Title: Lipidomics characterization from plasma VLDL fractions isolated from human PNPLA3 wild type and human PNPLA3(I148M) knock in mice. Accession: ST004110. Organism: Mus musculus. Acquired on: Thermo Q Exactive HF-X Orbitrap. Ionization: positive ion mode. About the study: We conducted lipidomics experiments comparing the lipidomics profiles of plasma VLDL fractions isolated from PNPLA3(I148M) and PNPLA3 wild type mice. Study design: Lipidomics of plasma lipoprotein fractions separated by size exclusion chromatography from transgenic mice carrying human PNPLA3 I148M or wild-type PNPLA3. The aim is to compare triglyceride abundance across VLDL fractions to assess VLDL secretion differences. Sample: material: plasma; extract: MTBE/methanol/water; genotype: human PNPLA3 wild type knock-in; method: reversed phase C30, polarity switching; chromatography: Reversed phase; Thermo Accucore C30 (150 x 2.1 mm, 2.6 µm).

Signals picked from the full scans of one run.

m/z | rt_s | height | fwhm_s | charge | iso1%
338.3415 | 1365 | 3.8e6 | 18 | 1 | 25
686.6279 | 1365 | 3.4e6 | 224 | - | -
1026.9960 | 1365 | 3.3e6 | 6 | 1 | 75
394.3495 | 1365 | 2.1e6 | 319 | - | -
674.6721 | 1365 | 2.1e6 | 6 | - | -
663.4539 | 1365 | 1.9e6 | 9 | 1 | 53
391.2838 | 1365 | 1.9e6 | 8 | 1 | 30
243.2108 | 1365 | 1.7e6 | 5 | 1 | 20
984.8782 | 1365 | 1.4e6 | 310 | - | -
257.2263 | 1365 | 1.2e6 | 6 | 1 | 21
680.4806 | 1365 | 1.2e6 | 9 | 1 | 63
699.6041 | 1365 | 1.1e6 | 61 | 1 | 52
454.3740 | 1365 | 1.0e6 | 505 | - | -
702.6519 | 1365 | 9.7e5 | 26 | - | -
287.2730 | 1365 | 9.5e5 | 5 | - | -
386.3777 | 1365 | 8.3e5 | 6 | 1 | 32
244.1907 | 1365 | 8.2e5 | 248 | - | -
215.1798 | 1365 | 8.0e5 | 6 | - | -
247.2419 | 1365 | 7.9e5 | 5 | - | -
273.2573 | 1365 | 7.6e5 | 5 | - | -
201.1638 | 1365 | 7.5e5 | 4 | - | -
236.1869 | 1365 | 7.2e5 | 57 | - | -
864.8383 | 1365 | 6.5e5 | 5 | 1 | 67
229.1945 | 1365 | 6.2e5 | 4 | - | -
233.2263 | 1365 | 5.8e5 | 6 | - | -
219.2106 | 1365 | 5.8e5 | 6 | - | -
306.2717 | 1365 | 5.4e5 | 18 | - | -
493.4733 | 1365 | 5.1e5 | 42 | - | -
217.1950 | 1365 | 5.0e5 | 5 | - | -
657.5933 | 1366 | 1.3e6 | 126 | 1 | 51
259.2419 | 1366 | 9.4e5 | 5 | - | -
746.7156 | 1366 | 8.1e5 | 7 | 1 | 53
668.6371 | 1366 | 6.7e5 | 7 | - | -
203.1795 | 1366 | 6.5e5 | 5 | - | -
333.2997 | 1366 | 5.9e5 | 38 | - | -
270.2427 | 1366 | 5.0e5 | 18 | - | -
282.2789 | 1367 | 7.2e5 | 11 | - | -
369.3297 | 1367 | 7.1e5 | 6 | - | -
474.3904 | 1367 | 6.2e5 | 264 | - | -
268.1097 | 1367 | 6.2e5 | 218 | - | -
231.1591 | 1367 | 5.2e5 | 11 | - | -
227.2117 | 1367 | 5.1e5 | 12 | - | -
669.6353 | 1367 | 5.0e5 | 6 | - | -
685.6246 | 1368 | 8.0e6 | 224 | - | -
322.2950 | 1368 | 3.7e6 | 252 | - | -
305.2685 | 1368 | 2.5e6 | 234 | - | -
683.6090 | 1368 | 7.9e5 | 119 | - | -
352.3208 | 1368 | 6.3e5 | 19 | 1 | 31
239.1271 | 1368 | 5.6e5 | 11 | - | -
395.3503 | 1369 | 7.4e5 | 233 | - | -
411.3511 | 1369 | 5.4e5 | 332 | - | -
890.8543 | 1371 | 6.1e5 | 5 | 1 | 67
215.1254 | 1385 | 8.6e5 | 158 | - | -
892.8695 | 1393 | 5.1e5 | 8 | 1 | 57
1070.0575 | 1400 | 4.8e5 | 181 | - | -
255.1061 | 1401 | 1.0e6 | 151 | - | -
517.2565 | 1410 | 5.4e5 | 149 | - | -
760.6663 | 1419 | 6.3e5 | 148 | - | -
703.6313 | 1420 | 5.8e6 | 149 | - | -
708.6099 | 1420 | 1.9e6 | 148 | - | -
215.0791 | 1428 | 5.0e5 | 149 | - | -
213.1097 | 1429 | 5.1e5 | 157 | - | -
205.1295 | 1451 | 1.4e6 | 248 | - | -
237.0958 | 1451 | 5.8e5 | 159 | - | -
310.2351 | 1458 | 6.5e5 | 149 | - | -
376.3185 | 1458 | 5.6e5 | 149 | - | -
285.1307 | 1458 | 9.5e5 | 155 | - | -
443.1830 | 1470 | 4.9e5 | 149 | - | -
343.1726 | 1472 | 2.0e6 | 152 | - | -
985.8843 | 1475 | 7.6e5 | 266 | - | -
1005.8576 | 1477 | 1.4e6 | 149 | - | -
723.6017 | 1480 | 1.1e7 | 148 | 1 | 49
704.6355 | 1480 | 2.7e6 | 149 | - | -
707.6066 | 1481 | 3.8e6 | 149 | - | -
688.6397 | 1482 | 5.2e5 | 148 | - | -
705.6387 | 1488 | 6.8e5 | 149 | - | -
408.3085 | 1495 | 1.5e6 | 149 | - | -
271.1515 | 1500 | 2.5e6 | 155 | - | -
1006.8610 | 1500 | 1.1e6 | 149 | - | -
721.5858 | 1500 | 1.0e6 | 149 | - | -
250.1777 | 1500 | 1.0e6 | 149 | - | -
739.5725 | 1505 | 4.9e5 | 148 | - | -
679.5755 | 1506 | 8.1e5 | 148 | - | -
722.5894 | 1506 | 5.4e5 | 148 | - | -
709.6135 | 1507 | 5.3e5 | 148 | - | -
725.6083 | 1512 | 1.5e6 | 148 | - | -
202.1299 | 1517 | 1.3e6 | 409 | - | -
225.0958 | 1518 | 5.5e6 | 154 | 1 | 8
327.2504 | 1518 | 3.4e6 | 152 | 1 | 20
303.1175 | 1518 | 1.6e6 | 153 | - | -
209.1018 | 1519 | 5.0e6 | 9 | 1 | 6
217.1047 | 1519 | 2.4e6 | 156 | - | -
371.2767 | 1519 | 1.5e6 | 10 | 1 | 20
355.2816 | 1519 | 1.3e6 | 134 | - | -
206.1037 | 1519 | 1.2e6 | 11 | - | -
253.1271 | 1519 | 8.9e5 | 43 | - | -
399.3083 | 1519 | 7.1e5 | 20 | - | -
261.1308 | 1519 | 6.2e5 | 16 | - | -
415.3031 | 1519 | 5.3e5 | 11 | - | -
239.1114 | 1520 | 2.0e7 | 7 | 1 | 8
203.1139 | 1520 | 6.6e6 | 10 | 1 | 7
201.1347 | 1520 | 6.3e6 | 8 | 1 | 9
253.1658 | 1520 | 4.0e6 | 8 | 1 | 14
273.1668 | 1520 | 2.1e6 | 8 | - | -
208.1194 | 1520 | 1.4e6 | 14 | - | -
215.1503 | 1520 | 1.3e6 | 8 | - | -
281.1971 | 1520 | 1.2e6 | 9 | 1 | 13
267.1815 | 1520 | 1.0e6 | 11 | - | -
279.2542 | 1520 | 9.5e5 | 257 | 1 | 20
213.0870 | 1520 | 8.7e5 | 5 | - | -
251.1114 | 1520 | 8.1e5 | 156 | - | -
243.1115 | 1520 | 7.3e5 | 65 | - | -
241.0957 | 1520 | 6.6e5 | 18 | - | -
277.2385 | 1520 | 6.5e5 | 10 | - | -
226.1913 | 1520 | 6.4e5 | 8 | - | -
289.1614 | 1520 | 5.6e5 | 9 | - | -
443.3346 | 1520 | 5.5e5 | 10 | - | -
231.1451 | 1520 | 5.3e5 | 11 | - | -
243.1814 | 1520 | 5.2e5 | 32 | - | -
283.1762 | 1520 | 5.2e5 | 12 | - | -
217.1296 | 1521 | 1.5e7 | 8 | 1 | 9
239.1501 | 1521 | 4.2e6 | 7 | 1 | 12
213.1346 | 1521 | 2.1e6 | 8 | - | -
301.1617 | 1521 | 7.9e5 | 8 | - | -
265.2022 | 1521 | 7.2e5 | 14 | - | -
311.1440 | 1521 | 6.3e5 | 9 | - | -
270.1559 | 1521 | 5.1e5 | 8 | - | -
225.1347 | 1521 | 8.6e6 | 6 | 1 | 10
226.9514 | 1521 | 3.0e6 | 6 | - | -
205.1449 | 1521 | 2.7e6 | 7 | 1 | 12
315.1774 | 1521 | 2.5e6 | 7 | 1 | 9
331.1722 | 1521 | 2.1e6 | 6 | - | -
223.1185 | 1521 | 1.9e6 | 8 | - | -
227.1502 | 1521 | 1.7e6 | 9 | - | -
353.1543 | 1521 | 1.6e6 | 7 | - | -
229.1296 | 1521 | 1.5e6 | 17 | - | -
255.0853 | 1521 | 1.4e6 | 8 | - | -
253.2022 | 1521 | 1.3e6 | 15 | - | -
285.1668 | 1521 | 1.1e6 | 10 | - | -
279.2179 | 1521 | 9.8e5 | 12 | - | -
323.1451 | 1521 | 8.4e5 | 9 | - | -
265.1658 | 1521 | 7.8e5 | 10 | - | -
269.1606 | 1521 | 7.7e5 | 10 | - | -
294.9388 | 1521 | 7.3e5 | 6 | - | -
255.1815 | 1521 | 7.1e5 | 32 | - | -
257.1608 | 1521 | 5.9e5 | 10 | - | -
362.9261 | 1521 | 5.7e5 | 5 | - | -
430.9139 | 1521 | 5.3e5 | 4 | - | -
211.1192 | 1522 | 6.7e6 | 6 | 1 | 10
341.1931 | 1522 | 3.7e6 | 6 | 1 | 14
209.1398 | 1522 | 2.7e6 | 10 | 1 | 12
207.1605 | 1522 | 2.4e6 | 8 | 1 | 11
251.1865 | 1522 | 1.9e6 | 10 | 1 | 16
215.1139 | 1522 | 1.1e6 | 9 | - | -
241.1659 | 1522 | 1.0e6 | 27 | - | -
329.1931 | 1522 | 9.4e5 | 7 | - | -
367.1703 | 1522 | 9.3e5 | 8 | - | -
309.2030 | 1522 | 8.9e5 | 9 | - | -
297.1668 | 1522 | 8.7e5 | 8 | - | -
269.1719 | 1522 | 8.1e5 | 29 | - | -
365.2045 | 1522 | 7.8e5 | 6 | - | -
249.1708 | 1522 | 7.2e5 | 11 | - | -
226.1301 | 1522 | 6.7e5 | 10 | - | -
429.2207 | 1522 | 5.0e5 | 5 | - | -
288.9218 | 1522 | 4.8e5 | 6 | - | -
211.1553 | 1523 | 4.1e7 | 6 | 1 | 10
237.1710 | 1523 | 6.2e6 | 7 | 1 | 13
223.1554 | 1523 | 4.1e6 | 12 | 1 | 10
339.1774 | 1523 | 3.0e6 | 7 | 1 | 12
325.1615 | 1523 | 2.5e6 | 7 | 1 | 14
251.1502 | 1523 | 2.3e6 | 8 | - | -
353.1930 | 1523 | 2.3e6 | 6 | - | -
299.1824 | 1523 | 2.0e6 | 11 | 1 | 15
235.1553 | 1523 | 1.9e6 | 7 | 1 | 16
311.1824 | 1523 | 1.8e6 | 8 | 1 | 13
345.1881 | 1523 | 1.7e6 | 6 | - | -
281.1719 | 1523 | 1.6e6 | 6 | - | -
327.1774 | 1523 | 1.5e6 | 7 | - | -
325.1980 | 1523 | 1.4e6 | 9 | - | -
240.1455 | 1523 | 1.4e6 | 9 | - | -
237.1345 | 1523 | 1.4e6 | 9 | - | -
323.1824 | 1523 | 1.3e6 | 7 | - | -
337.1602 | 1523 | 1.3e6 | 8 | - | -
268.1402 | 1523 | 1.1e6 | 6 | - | -
313.1980 | 1523 | 9.5e5 | 11 | - | -
363.2251 | 1523 | 6.9e5 | 6 | - | -
351.1770 | 1523 | 6.9e5 | 7 | - | -
205.1701 | 1523 | 6.7e5 | 8 | - | -
367.2088 | 1523 | 6.5e5 | 7 | - | -
335.2188 | 1523 | 6.4e5 | 12 | - | -
313.1616 | 1523 | 6.3e5 | 9 | - | -
283.2127 | 1523 | 6.2e5 | 14 | - | -
319.2238 | 1523 | 5.9e5 | 15 | - | -
455.2356 | 1523 | 5.3e5 | 7 | - | -
413.2260 | 1523 | 5.3e5 | 8 | - | -
212.1509 | 1523 | 5.2e5 | 15 | - | -
252.1817 | 1523 | 5.1e5 | 18 | - | -
425.2255 | 1523 | 5.0e5 | 6 | - | -
351.2139 | 1523 | 5.0e5 | 9 | - | -
223.1917 | 1524 | 4.8e6 | 6 | 1 | 13
